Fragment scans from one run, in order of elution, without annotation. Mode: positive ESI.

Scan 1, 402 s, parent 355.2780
mass/charge = 110.111,137.130,143.040,155.081,168.926,213.146,216.223,228.136,234.122,245.226,250.113,311.228,312.324,355.279
Int. = 0.15,0.21,0.18,0.18,0.20,0.19,0.14,0.20,0.15,0.15,0.19,0.17,0.16,1.00

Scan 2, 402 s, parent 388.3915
mass/charge = 107.960,113.131,132.082,149.025,149.095,172.978,208.118,226.920,265.094,296.327,298.340,300.086,317.744,388.392
Int. = 0.45,0.37,0.36,0.38,0.47,0.39,0.38,0.47,0.36,0.44,0.34,0.36,0.43,1.00

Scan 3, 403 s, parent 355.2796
mass/charge = 99.060,132.084,153.990,160.093,186.997,196.103,210.114,223.096,254.165,261.142,271.136,272.873,322.266,355.277
Int. = 0.20,0.22,0.25,0.24,0.27,0.19,0.19,0.20,0.20,0.24,0.19,0.19,0.19,1.00

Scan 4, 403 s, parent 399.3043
mass/charge = 106.076,111.133,155.962,225.107,234.033,241.961,251.140,252.116,260.104,268.152,280.178,286.998,309.300,399.305
Int. = 0.12,0.13,0.13,0.14,0.13,0.12,0.15,0.12,0.15,0.11,0.12,0.13,0.13,1.00

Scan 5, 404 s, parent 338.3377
mass/charge = 95.085,109.101,111.118,137.097,146.985,168.078,200.123,211.134,220.866,221.968,285.117,286.938,318.059,324.108
Int. = 0.66,0.71,1.00,0.58,0.69,0.79,0.66,0.60,0.74,0.65,0.68,0.89,0.94,0.71

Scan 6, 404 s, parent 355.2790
mass/charge = 115.077,120.081,131.057,159.827,171.004,196.915,202.088,226.954,227.176,233.106,251.077,298.114,323.185,355.280
Int. = 0.37,0.43,0.58,0.56,0.39,0.36,0.40,0.45,0.42,0.38,0.32,0.41,0.47,1.00

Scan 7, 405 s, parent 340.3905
mass/charge = 100.069,107.077,156.139,180.137,197.111,208.166,232.068,238.242,240.262,245.002,293.984,299.156,304.221,340.392
Int. = 0.08,0.08,0.10,0.09,0.08,0.09,0.10,0.08,0.09,0.10,0.08,0.11,0.08,1.00

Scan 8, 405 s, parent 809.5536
mass/charge = 177.107,214.144,226.948,301.139,355.283,465.803,522.134,561.220,576.378,577.185,646.857,753.878,763.005,809.548
Int. = 0.11,0.18,0.15,0.12,0.15,0.12,0.12,0.13,0.18,0.13,0.14,0.12,0.11,1.00

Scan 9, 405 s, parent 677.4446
mass/charge = 129.981,204.108,280.125,283.248,288.934,337.784,451.472,455.201,467.794,482.947,595.796,616.410,674.498,675.425
Int. = 0.25,0.35,0.23,0.24,0.27,0.23,0.28,0.28,0.24,0.25,0.28,0.24,0.25,1.00

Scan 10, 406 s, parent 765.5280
mass/charge = 123.119,133.083,165.121,189.090,273.172,288.928,305.235,364.157,372.877,441.312,445.436,534.845,672.581,765.534
Int. = 0.09,0.06,0.08,0.06,0.06,0.06,0.06,0.07,0.06,0.07,0.07,0.07,0.06,1.00

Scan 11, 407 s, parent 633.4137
mass/charge = 130.161,158.962,190.962,194.990,281.305,329.083,424.265,447.282,461.179,515.379,540.989,591.431,607.910,631.407
Int. = 0.45,0.41,0.42,0.41,0.47,0.46,0.38,0.38,0.47,0.39,0.40,0.41,0.50,1.00

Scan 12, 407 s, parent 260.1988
mass/charge = 174.090,189.119,203.129,214.123,217.144,228.137,229.143,230.154,231.154,235.117,244.168,245.172,246.181,260.199
Int. = 0.04,0.04,0.03,0.03,0.03,0.04,0.10,0.24,0.05,0.05,1.00,0.33,0.05,0.63

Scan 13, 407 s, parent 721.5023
mass/charge = 163.005,217.028,373.111,416.995,498.276,525.270,525.301,529.060,584.063,608.681,612.833,685.441,719.478,721.502
Int. = 0.05,0.04,0.04,0.05,0.04,0.04,0.04,0.04,0.06,0.04,0.04,0.06,0.05,1.00

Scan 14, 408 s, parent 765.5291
mass/charge = 177.112,200.958,244.177,290.784,339.205,363.337,395.177,435.469,475.709,518.325,569.312,600.859,722.016,765.529
Int. = 0.15,0.14,0.14,0.15,0.18,0.13,0.13,0.12,0.12,0.16,0.13,0.13,0.18,1.00

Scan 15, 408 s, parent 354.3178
mass/charge = 121.030,142.154,147.113,173.869,212.130,219.177,222.921,257.204,267.177,285.166,286.224,287.201,288.244,340.258
Int. = 0.96,0.83,0.87,0.66,0.57,0.94,0.70,0.83,0.89,1.00,0.75,0.91,0.70,0.64

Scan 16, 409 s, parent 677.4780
mass/charge = 88.972,94.071,133.086,223.141,230.896,335.159,338.146,345.817,376.100,481.264,549.130,573.781,668.916,677.477
Int. = 0.03,0.03,0.03,0.03,0.03,0.03,0.03,0.03,0.03,0.04,0.04,0.03,0.03,1.00

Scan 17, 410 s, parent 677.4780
mass/charge = 109.097,148.934,150.823,314.958,431.156,482.252,491.166,552.330,582.419,587.112,619.522,632.115,674.391,677.478
Int. = 0.03,0.04,0.04,0.03,0.03,0.03,0.03,0.03,0.03,0.03,0.03,0.03,0.03,1.00

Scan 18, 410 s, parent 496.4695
mass/charge = 102.090,145.044,158.962,164.078,212.159,220.127,339.328,340.297,340.328,373.199,396.385,397.383,405.263,446.533
Int. = 0.53,0.28,0.28,0.33,0.28,0.29,0.62,0.32,0.40,0.31,1.00,0.30,0.33,0.31

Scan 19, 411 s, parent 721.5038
mass/charge = 158.962,179.075,222.143,311.288,346.254,354.840,365.115,417.996,528.516,545.150,713.857,719.440,719.489,721.505
Int. = 0.29,0.25,0.26,0.34,0.27,0.24,0.27,0.28,0.24,0.31,0.30,0.24,0.25,1.00

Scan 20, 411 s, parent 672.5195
mass/charge = 133.081,143.052,177.120,204.131,234.180,262.914,374.797,383.186,432.194,437.236,514.932,531.343,578.032,670.450
Int. = 0.81,0.87,0.83,0.72,0.89,0.89,0.75,1.00,0.96,0.74,0.98,0.89,0.81,0.83

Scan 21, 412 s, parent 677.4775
mass/charge = 131.086,194.121,226.959,281.135,306.857,340.081,368.152,368.852,476.308,482.251,495.245,568.344,600.342,677.478
Int. = 0.08,0.11,0.09,0.07,0.06,0.07,0.07,0.06,0.07,0.07,0.07,0.07,0.08,1.00

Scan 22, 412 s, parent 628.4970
mass/charge = 102.094,133.083,134.084,182.052,205.115,209.814,239.016,327.207,349.264,365.309,404.242,482.147,537.993,543.399
Int. = 0.75,0.77,0.72,1.00,0.80,0.81,0.80,0.73,0.73,0.70,0.69,0.98,0.91,0.78

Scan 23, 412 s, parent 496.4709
mass/charge = 115.960,157.955,160.144,212.908,240.947,339.318,340.331,366.142,370.650,396.386,397.370,397.412,399.792,440.426
Int. = 0.29,0.45,0.35,0.28,0.32,0.47,0.30,0.29,0.28,1.00,0.28,0.33,0.32,0.31

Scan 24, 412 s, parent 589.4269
mass/charge = 94.001,127.052,205.133,232.186,326.165,368.695,369.842,377.031,547.378,548.752,575.064,587.414,587.671,589.427
Int. = 0.04,0.04,0.04,0.04,0.04,0.04,0.04,0.04,0.05,0.04,0.04,0.04,0.04,1.00

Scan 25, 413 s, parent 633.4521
mass/charge = 181.089,187.945,222.027,250.242,345.236,363.143,437.244,456.391,483.971,533.151,559.867,597.905,617.378,633.453
Int. = 0.05,0.04,0.05,0.05,0.04,0.04,0.08,0.04,0.04,0.07,0.05,0.05,0.05,1.00

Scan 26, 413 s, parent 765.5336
mass/charge = 176.038,195.001,342.243,371.053,440.697,452.864,484.404,526.823,536.793,549.587,579.750,670.430,730.028,765.523
Int. = 0.30,0.28,0.31,0.26,0.30,0.36,0.30,0.31,0.32,0.26,0.26,0.35,0.32,1.00

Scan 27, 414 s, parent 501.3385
mass/charge = 109.101,138.141,157.075,161.047,200.924,250.173,279.149,301.142,303.259,355.286,375.182,427.304,499.391,501.340
Int. = 0.27,0.25,0.31,0.25,0.24,0.24,0.27,0.28,0.24,0.25,0.24,0.28,0.30,1.00

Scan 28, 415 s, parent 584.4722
mass/charge = 77.033,124.117,133.084,183.842,184.883,195.917,203.985,243.124,283.228,311.282,325.938,368.346,369.353,582.359
Int. = 0.44,0.35,0.57,0.35,0.40,0.35,0.34,0.34,0.39,0.58,0.51,1.00,0.59,0.39

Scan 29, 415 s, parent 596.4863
mass/charge = 103.042,105.074,301.145,339.323,350.306,396.384,396.425,397.388,408.202,417.145,493.232,576.525,590.937,594.581
Int. = 0.37,0.45,0.38,0.41,0.54,1.00,0.43,0.46,0.40,0.49,0.38,0.40,0.40,0.37

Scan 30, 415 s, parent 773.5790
mass/charge = 151.819,173.166,203.139,208.953,219.172,269.209,301.138,318.884,323.210,402.228,440.113,485.356,717.499,771.481
Int. = 0.38,0.30,0.28,0.32,1.00,0.37,0.31,0.30,0.28,0.35,0.33,0.30,0.33,0.29

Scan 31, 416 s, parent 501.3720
mass/charge = 90.996,134.996,135.114,145.008,146.094,184.884,198.152,210.140,237.098,298.956,305.156,327.223,498.187,501.372
Int. = 0.05,0.04,0.04,0.05,0.04,0.05,0.04,0.04,0.04,0.04,0.04,0.04,0.04,1.00

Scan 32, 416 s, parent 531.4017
mass/charge = 104.999,119.087,123.009,129.050,145.100,240.175,261.261,316.171,345.216,350.660,368.364,409.876,491.318,504.989
Int. = 1.00,0.82,0.30,0.33,0.30,0.40,0.42,0.32,0.38,0.38,0.31,0.33,0.31,0.41

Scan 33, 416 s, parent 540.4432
mass/charge = 121.067,133.088,186.083,224.868,287.154,327.795,370.149,419.755,501.279,515.338,537.421,538.333,538.407,538.843
Int. = 0.47,1.00,0.40,0.35,0.33,0.36,0.36,0.46,0.32,0.34,0.65,0.40,0.34,0.43

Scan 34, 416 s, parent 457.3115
mass/charge = 165.165,184.888,189.016,191.058,203.102,227.059,233.197,265.149,267.117,275.163,316.206,367.199,443.707,455.337
Int. = 0.68,0.71,0.76,0.88,0.66,0.95,0.88,1.00,0.80,1.00,0.83,0.90,0.75,0.69

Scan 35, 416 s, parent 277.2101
mass/charge = 115.053,119.080,121.028,123.035,149.023,149.063,175.901,178.088,232.125,244.100,244.240,247.119,248.110,275.179
Int. = 0.29,0.31,0.42,0.28,1.00,0.44,0.50,0.40,0.33,0.35,0.35,0.30,0.48,0.38

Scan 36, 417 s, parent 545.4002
mass/charge = 110.107,123.130,177.165,184.888,216.932,311.175,349.197,428.878,501.328,502.296,503.331,540.457,543.404,545.402
Int. = 0.13,0.09,0.09,0.08,0.08,0.10,0.09,0.09,0.10,0.08,0.12,0.09,0.09,1.00

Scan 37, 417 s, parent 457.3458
mass/charge = 119.084,135.116,137.067,165.055,194.912,235.049,236.063,245.064,246.131,261.136,273.979,311.134,427.399,457.347
Int. = 0.06,0.13,0.07,0.06,0.06,0.07,0.06,0.07,0.06,0.06,0.06,0.06,0.07,1.00

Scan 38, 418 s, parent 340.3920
mass/charge = 84.066,107.085,113.002,119.087,135.109,149.126,198.127,203.017,223.135,242.110,297.289,305.148,338.388,340.392
Int. = 0.15,0.11,0.12,0.14,0.11,0.14,0.17,0.11,0.17,0.14,0.20,0.16,0.13,1.00

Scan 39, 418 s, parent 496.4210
mass/charge = 106.091,107.964,133.086,152.082,184.885,189.088,230.805,284.166,321.084,443.242,457.386,465.081,481.312,487.305
Int. = 0.37,0.48,0.45,0.61,0.44,0.48,0.47,0.42,0.42,1.00,0.50,0.40,0.38,0.40

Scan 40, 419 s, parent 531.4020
mass/charge = 104.858,105.000,106.992,111.114,119.091,139.986,187.146,224.898,245.136,267.126,285.190,299.162,381.807,385.292
Int. = 0.20,1.00,0.18,0.19,0.20,0.18,0.18,0.18,0.24,0.20,0.18,0.19,0.23,0.21

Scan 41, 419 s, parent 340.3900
mass/charge = 105.033,115.064,148.073,150.083,167.135,190.019,226.087,230.799,234.158,277.111,297.196,314.219,323.224,340.389
Int. = 0.12,0.13,0.13,0.11,0.12,0.12,0.14,0.15,0.13,0.14,0.12,0.13,0.12,1.00

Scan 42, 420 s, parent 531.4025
mass/charge = 104.999,111.078,111.116,119.084,121.095,193.160,217.028,219.094,268.110,324.244,385.320,492.320,529.348,529.439
Int. = 1.00,0.16,0.14,0.16,0.13,0.14,0.13,0.13,0.15,0.14,0.15,0.13,0.14,0.18

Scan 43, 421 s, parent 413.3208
mass/charge = 135.045,147.116,153.068,163.148,191.110,200.138,203.199,207.956,272.722,282.170,296.196,370.815,410.376,413.321
Int. = 0.08,0.06,0.08,0.08,0.08,0.08,0.08,0.07,0.08,0.08,0.09,0.10,0.07,1.00

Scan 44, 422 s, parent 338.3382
mass/charge = 56.054,114.088,133.990,148.973,184.088,184.177,186.089,207.036,222.128,228.928,238.159,245.230
Int. = 0.65,0.61,0.98,0.73,0.63,0.75,1.00,0.84,0.53,0.71,0.67,0.92

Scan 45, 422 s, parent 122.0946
mass/charge = 106.065,106.130,107.071,122.098
Int. = 0.25,0.13,1.00,0.32

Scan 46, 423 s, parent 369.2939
mass/charge = 115.971,140.144,150.061,173.124,184.891,195.107,202.164,234.100,269.223,301.145,308.195,352.242,364.184,369.296
Int. = 0.28,0.28,0.30,0.28,0.30,0.36,0.30,0.32,0.36,0.43,0.30,0.32,0.28,1.00

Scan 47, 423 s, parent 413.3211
mass/charge = 95.085,147.111,149.134,177.157,185.113,199.108,267.149,331.173,335.239,343.205,366.409,410.344,411.308,413.320
Int. = 0.50,0.57,0.58,0.37,0.47,0.61,0.43,0.37,0.46,0.41,0.46,0.58,0.56,1.00

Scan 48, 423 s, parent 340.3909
mass/charge = 106.064,109.103,174.105,175.089,193.069,201.127,210.135,222.134,224.102,224.153,252.173,252.888,268.175,340.392
Int. = 0.11,0.10,0.11,0.13,0.11,0.12,0.13,0.12,0.16,0.12,0.11,0.15,0.13,1.00

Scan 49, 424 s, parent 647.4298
mass/charge = 119.067,121.111,147.113,184.888,201.085,221.114,302.871,319.246,368.149,451.070,601.479,604.421,623.288,647.433
Int. = 0.22,0.27,0.24,0.20,0.21,0.20,0.20,0.22,0.21,0.21,0.22,0.21,0.20,1.00

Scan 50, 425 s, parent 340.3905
mass/charge = 97.887,107.073,107.087,121.100,128.109,136.125,157.984,159.158,184.177,241.194,244.112,250.160,313.106,340.392
Int. = 0.15,0.20,0.17,0.14,0.16,0.15,0.16,0.14,0.15,0.21,0.16,0.14,0.21,1.00

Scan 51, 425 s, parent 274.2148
mass/charge = 174.091,175.096,185.115,188.115,228.136,230.152,242.142,243.158,244.169,245.167,258.184,259.188,260.191,274.214
Int. = 0.05,0.05,0.05,0.05,0.05,0.10,0.05,0.07,0.20,0.04,1.00,0.25,0.07,0.69

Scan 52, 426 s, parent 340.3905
mass/charge = 83.900,112.117,122.101,146.983,156.889,159.098,171.168,185.888,247.166,265.256,281.182,295.227,329.047,338.282
Int. = 0.62,0.57,0.91,0.74,0.64,0.74,0.68,0.60,0.64,0.58,1.00,0.79,0.64,0.87

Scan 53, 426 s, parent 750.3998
mass/charge = 257.083,313.168,390.794,413.297,480.169,553.386,652.352,693.351,694.354,695.339,709.380,710.390,711.374,712.391
Int. = 0.26,0.24,0.23,0.24,0.23,0.28,0.26,0.47,0.28,0.34,1.00,0.60,0.58,0.29

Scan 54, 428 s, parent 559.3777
mass/charge = 140.988,161.105,164.909,245.127,276.115,316.186,330.109,337.210,362.207,424.195,454.250,517.343,520.297,559.381
Int. = 0.15,0.16,0.16,0.15,0.15,0.16,0.16,0.17,0.18,0.16,0.19,0.16,0.16,1.00

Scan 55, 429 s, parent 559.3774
mass/charge = 219.180,252.875,316.181,356.330,462.920,473.324,495.565,495.910,497.365,500.406,505.253,539.518,557.441,559.377
Int. = 0.28,0.30,0.29,0.30,0.36,0.28,0.34,0.34,0.29,0.32,0.30,0.32,0.33,1.00

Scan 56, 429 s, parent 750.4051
mass/charge = 148.117,149.131,229.145,313.169,387.198,653.363,693.329,694.345,695.342,709.232,709.381,710.370,711.381,712.387
Int. = 0.23,0.32,0.25,0.22,0.22,0.21,0.27,0.26,0.36,0.24,0.96,1.00,0.83,0.31

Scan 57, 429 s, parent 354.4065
mass/charge = 129.073,133.104,135.119,167.140,169.102,194.091,208.114,210.123,232.110,238.159,274.196,282.217,284.146,354.406
Int. = 0.37,0.33,0.40,0.40,0.36,0.44,0.37,0.37,0.58,0.32,0.31,0.40,0.49,1.00

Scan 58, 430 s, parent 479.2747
mass/charge = 198.194,247.129,248.159,250.936,262.141,274.048,322.070,325.213,332.283,346.784,365.138,422.202,477.430,479.271
Int. = 0.36,0.33,0.30,0.43,0.38,0.32,0.38,0.30,0.43,0.33,0.38,0.31,0.38,1.00

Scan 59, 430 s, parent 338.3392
mass/charge = 97.107,106.070,138.914,149.134,162.922,189.019,207.030,224.150,245.043,245.124,249.000,274.916,277.098,279.120
Int. = 1.00,0.75,0.69,0.73,0.71,0.75,0.65,0.62,0.62,0.60,0.78,0.71,0.89,0.78

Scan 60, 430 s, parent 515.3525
mass/charge = 163.105,177.009,229.199,230.929,245.221,271.235,271.317,287.944,305.855,372.377,373.261,379.758,453.378,515.350
Int. = 0.17,0.19,0.17,0.14,0.15,0.18,0.16,0.17,0.16,0.16,0.15,0.14,0.14,1.00

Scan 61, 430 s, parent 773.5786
mass/charge = 118.040,184.110,219.170,220.178,226.960,313.180,317.244,324.170,379.785,455.299,655.732,679.361,771.560,773.581
Int. = 0.24,0.27,1.00,0.42,0.28,0.40,0.27,0.28,0.29,0.25,0.26,0.24,0.63,0.89

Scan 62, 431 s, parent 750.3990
mass/charge = 126.070,139.097,184.894,286.056,324.245,333.053,597.965,654.311,693.341,695.335,709.383,710.388,711.380,712.375
Int. = 0.15,0.16,0.15,0.17,0.14,0.27,0.14,0.17,0.20,0.23,1.00,0.50,0.63,0.18

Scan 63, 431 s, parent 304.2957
mass/charge = 91.056,141.992,143.086,148.962,149.122,168.081,212.244,217.099,221.041,228.134,244.122,274.180,290.167,302.155
Int. = 0.63,0.47,0.50,0.43,0.48,0.25,0.51,0.44,0.48,0.28,1.00,0.46,0.27,0.41

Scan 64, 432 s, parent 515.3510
mass/charge = 149.129,151.146,189.154,217.117,267.856,313.230,402.089,423.348,469.328,484.318,512.374,512.519,513.409,515.358
Int. = 0.25,0.31,0.34,0.26,0.28,0.26,0.28,0.25,0.28,0.27,0.25,0.25,0.33,1.00

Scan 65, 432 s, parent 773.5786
mass/charge = 162.906,175.118,185.132,203.140,219.176,220.178,226.954,249.116,309.983,341.971,361.148,511.357,771.565,773.573
Int. = 0.30,0.33,0.31,0.42,0.84,0.50,0.33,0.26,0.37,0.30,0.29,0.26,0.31,1.00

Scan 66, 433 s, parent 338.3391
mass/charge = 64.054,95.089,116.106,121.115,135.114,149.044,161.133,200.862,208.936,230.156,258.285,288.187,325.124,336.184
Int. = 0.94,0.80,0.69,0.93,0.72,0.76,0.63,0.87,0.83,0.72,1.00,0.76,0.69,0.65

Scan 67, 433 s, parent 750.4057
mass/charge = 247.141,253.116,313.178,337.956,353.705,470.165,521.198,654.350,693.354,695.347,709.382,710.386,711.366,712.383
Int. = 0.17,0.18,0.16,0.19,0.16,0.20,0.16,0.17,0.17,0.18,1.00,0.65,0.54,0.28

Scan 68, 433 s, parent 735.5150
mass/charge = 94.121,158.965,184.894,236.091,292.168,313.216,386.032,456.366,488.800,493.352,524.064,526.469,544.751,733.553
Int. = 0.71,0.93,0.77,0.70,0.73,0.86,0.80,0.91,0.73,0.75,1.00,0.91,0.80,0.75

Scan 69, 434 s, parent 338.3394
mass/charge = 97.064,97.101,135.114,142.120,168.089,180.915,181.853,210.123,216.144,239.112,257.223,260.156,266.191,336.220
Int. = 0.75,0.66,0.72,0.62,0.68,0.62,0.84,0.57,0.62,0.59,0.63,0.72,1.00,0.59

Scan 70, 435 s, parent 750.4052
mass/charge = 226.957,275.156,417.369,597.244,638.310,653.295,654.299,655.319,693.350,694.345,703.498,709.384,710.381,711.382
Int. = 0.16,0.14,0.14,0.19,0.15,0.21,0.16,0.24,0.25,0.15,0.20,1.00,0.46,0.52

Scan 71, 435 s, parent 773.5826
mass/charge = 162.914,163.108,184.888,203.140,219.171,219.876,220.175,237.134,303.167,350.273,481.334,612.301,771.564,773.586
Int. = 0.27,0.29,0.25,0.32,1.00,0.32,0.44,0.36,0.36,0.24,0.28,0.28,0.28,0.86

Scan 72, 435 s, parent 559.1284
mass/charge = 119.084,137.097,149.134,223.067,225.037,225.068,281.051,284.761,305.023,315.168,357.075,483.875,556.299,559.127
Int. = 0.43,0.26,0.28,0.33,0.45,0.26,0.27,0.32,0.25,0.26,0.26,0.30,0.27,1.00

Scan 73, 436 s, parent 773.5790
mass/charge = 88.906,115.074,184.889,203.151,219.175,220.175,249.137,256.936,309.198,317.116,397.214,658.415,771.566,773.582
Int. = 0.24,0.23,0.23,0.25,1.00,0.24,0.23,0.22,0.22,0.24,0.24,0.22,0.30,0.75

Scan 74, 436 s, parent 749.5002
mass/charge = 313.198,413.256,472.407,533.488,581.348,615.408,691.968,694.368,695.323,709.384,710.379,711.378,712.397,749.509
Int. = 0.12,0.12,0.13,0.13,0.12,0.12,0.12,0.13,0.22,1.00,0.23,0.36,0.27,0.57

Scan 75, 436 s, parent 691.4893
mass/charge = 117.099,175.128,185.064,299.128,303.180,313.178,369.250,370.214,402.260,413.256,513.379,577.085,602.011,691.499
Int. = 0.36,0.38,0.31,0.31,0.40,0.40,0.35,0.37,0.32,0.44,0.32,0.36,0.34,1.00

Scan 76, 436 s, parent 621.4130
mass/charge = 104.063,108.074,149.124,184.887,224.138,362.829,447.257,522.630,525.687,579.330,581.483,619.395,619.485,621.411
Int. = 0.43,0.47,0.42,0.42,0.47,0.42,0.41,0.45,0.43,0.42,0.42,0.63,0.42,1.00

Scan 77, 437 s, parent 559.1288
mass/charge = 119.085,129.913,177.123,199.095,256.841,281.044,285.114,301.291,326.129,345.003,356.066,363.983,506.229,559.127
Int. = 1.00,0.83,0.86,0.95,0.83,0.91,0.85,0.86,0.83,0.85,0.88,0.91,0.88,0.85

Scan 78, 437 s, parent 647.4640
mass/charge = 115.070,153.041,188.117,222.181,313.198,325.145,432.211,567.984,592.512,603.390,603.468,617.469,645.426,647.471
Int. = 0.23,0.21,0.22,0.21,0.24,0.21,0.20,0.24,0.25,0.25,0.24,0.26,0.20,1.00

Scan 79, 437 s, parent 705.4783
mass/charge = 245.866,256.260,308.821,371.249,416.951,439.441,503.323,592.386,604.319,662.454,702.132,702.446,703.493,705.473
Int. = 0.13,0.13,0.15,0.13,0.13,0.12,0.14,0.17,0.12,0.15,0.12,0.20,0.18,1.00

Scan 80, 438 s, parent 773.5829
mass/charge = 45.000,187.774,219.173,220.167,226.946,303.170,511.368,512.365,515.325,534.620,539.098,550.349,720.734,773.579
Int. = 0.27,0.20,1.00,0.34,0.20,0.23,0.24,0.24,0.20,0.20,0.21,0.24,0.20,0.78

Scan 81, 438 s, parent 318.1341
mass/charge = 114.009,115.012,116.007,117.056,133.098,135.106,137.078,141.019,142.026,143.016,143.083,161.094,178.124,258.236
Int. = 0.78,0.15,0.22,0.11,0.16,0.16,0.12,1.00,0.24,0.34,0.11,0.39,0.23,0.11

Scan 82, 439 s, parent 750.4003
mass/charge = 414.422,656.281,661.313,693.353,694.358,694.404,695.362,696.335,709.382,710.378,710.456,711.051,711.379,712.378
Int. = 0.13,0.14,0.12,0.24,0.19,0.28,0.18,0.16,1.00,0.27,0.14,0.12,0.48,0.13

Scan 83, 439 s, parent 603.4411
mass/charge = 107.071,120.081,122.096,132.048,149.136,252.147,277.141,409.167,439.215,499.240,516.129,517.376,600.317,603.444
Int. = 0.14,0.17,0.15,0.14,0.15,0.19,0.18,0.15,0.15,0.17,0.17,0.30,0.19,1.00

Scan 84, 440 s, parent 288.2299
mass/charge = 174.089,216.139,217.143,230.151,231.157,232.174,256.169,257.172,258.183,259.188,272.200,273.206,274.206,288.232
Int. = 0.06,0.04,0.04,0.08,0.07,0.07,0.05,0.06,0.26,0.08,1.00,0.36,0.06,0.64

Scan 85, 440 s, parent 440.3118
mass/charge = 139.074,151.145,167.139,174.096,184.893,230.152,233.155,244.165,245.176,246.177,278.083,384.250,422.305,440.317
Int. = 0.13,0.19,0.30,0.24,0.13,0.40,0.13,0.27,0.88,0.15,0.14,0.35,0.28,1.00

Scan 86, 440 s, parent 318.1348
mass/charge = 55.910,105.068,114.011,121.069,129.066,133.100,141.021,142.028,143.016,161.096,161.118,162.099,197.117,208.111
Int. = 0.08,0.09,0.21,0.09,0.08,0.08,1.00,0.13,0.21,0.22,0.09,0.08,0.08,0.08

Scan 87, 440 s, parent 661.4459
mass/charge = 69.058,165.121,254.213,292.184,368.179,383.141,467.772,546.205,551.325,569.517,621.526,646.559,658.594,661.450
Int. = 0.21,0.17,0.16,0.15,0.17,0.20,0.16,0.16,0.21,0.19,0.17,0.15,0.15,1.00

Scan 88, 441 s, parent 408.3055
mass/charge = 95.033,122.057,164.102,173.096,178.121,179.122,250.180,251.162,251.182,266.113,266.175,350.240,361.175,406.238
Int. = 0.50,0.39,0.70,0.50,0.46,0.49,1.00,0.44,0.41,0.42,0.44,0.54,0.40,0.42

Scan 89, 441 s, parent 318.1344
mass/charge = 105.067,114.009,116.005,133.101,141.021,142.023,143.017,143.088,145.033,146.067,146.089,161.093,178.123,316.199
Int. = 0.10,0.60,0.11,0.30,1.00,0.24,0.23,0.07,0.11,0.09,0.07,0.19,0.19,0.07

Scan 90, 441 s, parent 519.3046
mass/charge = 115.021,212.145,236.161,238.138,243.134,244.150,295.210,351.239,479.315,479.394,516.405,517.386,517.431,519.305
Int. = 0.11,0.14,0.12,0.11,0.34,0.11,0.11,0.11,0.10,0.11,0.12,0.18,0.20,1.00

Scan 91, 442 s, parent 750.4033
mass/charge = 137.109,142.943,261.136,282.161,289.175,301.203,529.954,679.422,693.350,695.342,709.375,710.376,711.375,712.384
Int. = 0.13,0.12,0.15,0.12,0.13,0.15,0.13,0.14,0.28,0.12,1.00,0.35,0.90,0.27

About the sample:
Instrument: maXis
Study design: A library of known pharmacologically active compounds was pooled by plate row and analysed by LC-MS/MS to build reference spectra for a spectral library. Each run holds a pool of compounds from one library stock plate, with no biological comparison.
Run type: standard
Dose: 10 µM
Extract: methanol
Title: NIH Pharmacologically Active Library
MassIVE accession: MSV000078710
